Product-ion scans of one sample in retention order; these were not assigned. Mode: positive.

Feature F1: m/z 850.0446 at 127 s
over 33%:
359.9420; 426.2033; 808.0011
8 to 33%:
229.9178; 296.0756; 509.1811; 563.9753; 609.0735; 642.0253; 751.6542; 787.6653; 789.1836; 808.9983; 821.9067

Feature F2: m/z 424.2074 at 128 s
over 33%:
139.0374; 223.0947; 291.0840
8 to 33%:
124.0424; 165.0538; 171.0804; 285.1267; 291.1330; 292.0904; 293.0942; 319.0998; 324.0013; 335.0361; 398.0741

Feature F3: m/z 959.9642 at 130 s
over 33%:
208.1125; 237.0284; 283.1428; 310.0594; 394.9743; 517.8390; 563.9655; 587.0945; 651.0577; 667.1133; 673.2735; 747.2075; 957.9894; 959.9650

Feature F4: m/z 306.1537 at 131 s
over 33%:
113.0625; 171.0829; 207.0470; 213.0106; 226.1353; 245.0465; 265.9215; 287.0902; 287.2755; 288.1387; 289.1384; 306.1513
8 to 33%:
192.1061; 285.9562

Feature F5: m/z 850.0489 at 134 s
over 33%:
210.9181; 239.9881; 257.9556; 317.9360; 385.0734; 596.1028; 600.5521; 675.9827; 684.2276; 716.4749; 807.9124; 807.9940; 808.9908; 850.0422

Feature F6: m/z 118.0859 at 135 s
over 33%:
118.0860
8 to 33%:
118.0068

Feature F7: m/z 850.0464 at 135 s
over 33%:
501.1556; 807.9982
8 to 33%:
154.9946; 236.9763; 244.9282; 293.1784; 299.9258; 320.9151; 340.9236; 343.9659; 470.1174; 591.2201; 761.1341; 850.0448

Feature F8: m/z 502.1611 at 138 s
over 33%:
283.1161; 317.0847; 327.9673; 369.1269; 502.1622
8 to 33%:
160.0419; 225.1201; 272.1100; 282.0768; 283.0826; 325.0827; 352.9984; 356.2928; 413.1350

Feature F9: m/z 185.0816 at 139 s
over 33%:
91.0590; 114.9580; 139.1115; 140.9794; 153.0517; 162.0045; 163.1223; 169.1228; 185.0826
8 to 33%:
97.0230; 114.9730; 144.0002

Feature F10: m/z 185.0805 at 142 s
over 33%:
84.9576; 85.0676; 86.0975; 107.0834; 109.0259; 120.0934; 152.0537; 153.0555; 154.0606; 157.1304; 161.9640; 167.1046
8 to 33%:
143.9978
up to 8%:
108.0214

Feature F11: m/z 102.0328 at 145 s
over 33%:
97.0268; 99.5317

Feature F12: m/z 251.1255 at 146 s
over 33%:
217.1064; 251.1281
8 to 33%:
113.0921; 128.0755; 132.1075; 161.1125; 163.8543; 173.0804; 182.9893; 199.1011; 216.0971; 223.0281; 235.1035; 235.1128

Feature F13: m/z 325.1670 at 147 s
over 33%:
113.1343; 176.0642; 192.0675; 198.0870; 219.0676; 237.0896; 250.9475; 289.1241; 291.0854; 307.2375; 309.2164; 310.1890; 323.1607; 325.1676

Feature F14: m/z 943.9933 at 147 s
over 33%:
943.9938
8 to 33%:
193.1049; 221.0878; 221.1173; 345.1688; 381.1355; 451.1421; 457.0800; 569.2464; 591.5198; 599.2469; 653.1086; 687.0955; 742.8016

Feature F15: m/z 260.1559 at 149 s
over 33%:
197.1251; 243.1330
8 to 33%:
84.0421; 123.1032; 127.1166; 132.0999; 163.0765; 169.0814; 187.0942; 189.0937; 225.1588; 227.0959; 242.1145; 252.7237

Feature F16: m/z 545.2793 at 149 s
over 33%:
115.0881; 143.0821; 149.0510; 163.0712; 167.0686; 223.1350; 244.1306; 245.1305; 301.2010; 325.1615; 477.5169; 485.2194; 490.2198; 535.8575

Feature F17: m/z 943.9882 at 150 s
over 33%:
943.9892
8 to 33%:
181.0528; 231.0676; 271.0714; 291.0773; 291.1125; 436.9985; 452.1842; 478.1470; 480.6715; 489.0189; 520.1668; 919.8625; 932.2458

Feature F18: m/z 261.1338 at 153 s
over 33%:
115.0774; 140.0815; 143.1046; 146.0439; 159.0801; 159.1202; 165.0882; 169.0892; 173.1354; 185.0820; 243.0593; 243.1364; 251.0856; 261.1325

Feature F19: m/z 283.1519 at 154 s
over 33%:
251.0891; 283.1521
8 to 33%:
93.0732; 98.9771; 111.1220; 127.0427; 138.9732; 224.1012; 236.0745; 239.0281; 242.0775; 242.1610; 260.0895; 265.1392

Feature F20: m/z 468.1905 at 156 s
over 33%:
185.0497; 192.9586; 213.1122; 227.1679; 253.0177; 318.6915; 319.0464; 331.1177; 352.1436; 425.8955; 439.1892; 448.2111; 449.2386; 468.1874

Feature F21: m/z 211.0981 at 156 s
over 33%:
109.0300; 110.9523; 149.0583; 151.1089; 153.1317; 167.0481; 168.9238; 175.0975; 181.0502; 193.1077; 195.1284
8 to 33%:
115.9984; 117.0972

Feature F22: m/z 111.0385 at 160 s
over 33%:
88.0244; 99.0142; 109.0466
8 to 33%:
111.0381

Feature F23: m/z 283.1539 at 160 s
over 33%:
99.0464; 131.1148; 139.0552; 169.1073; 174.0652; 265.1376; 283.1527
8 to 33%:
111.1157; 142.0507; 201.1118; 226.0128; 265.2541; 267.1353; 267.1627

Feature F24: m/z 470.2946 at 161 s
over 33%:
229.1557
8 to 33%:
166.0883; 167.1173; 202.1222; 209.1490; 212.1120; 230.1316; 230.1678; 254.0842; 278.0875; 303.0979; 324.2192; 358.1674; 398.9944

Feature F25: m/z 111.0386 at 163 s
over 33%:
88.0289; 96.0124; 98.0123; 98.5122; 99.5336; 108.5364
8 to 33%:
76.4767; 77.1527

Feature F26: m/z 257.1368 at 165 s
over 33%:
257.1352
8 to 33%:
103.1296; 109.0611; 111.0465; 111.0800; 139.1349; 141.0927; 145.0997; 181.9716; 213.0367; 235.0768; 239.1543; 240.1759; 250.1421

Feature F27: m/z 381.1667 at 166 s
over 33%:
139.0468; 318.1790; 330.3549; 363.2018; 381.1662
8 to 33%:
95.0495; 119.0847; 163.0715; 199.1320; 220.9844; 301.1458; 319.1920; 322.1681; 362.2122

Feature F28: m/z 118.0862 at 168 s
over 33%:
118.0880
8 to 33%:
81.7740

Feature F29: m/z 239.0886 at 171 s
over 33%:
169.0491; 177.1104; 187.0697; 195.1240; 239.0886
8 to 33%:
153.1243; 223.1142; 224.1964

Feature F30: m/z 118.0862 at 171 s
over 33%:
118.0884
8 to 33%:
102.0604

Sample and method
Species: Homo sapiens
Acquired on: maXis
Sample: material: skin swab, Foot; clinical group: healthy; treatment: common beauty products applied; method: C18 positive ESI, maXis Q-TOF; time: week 6.5
Study: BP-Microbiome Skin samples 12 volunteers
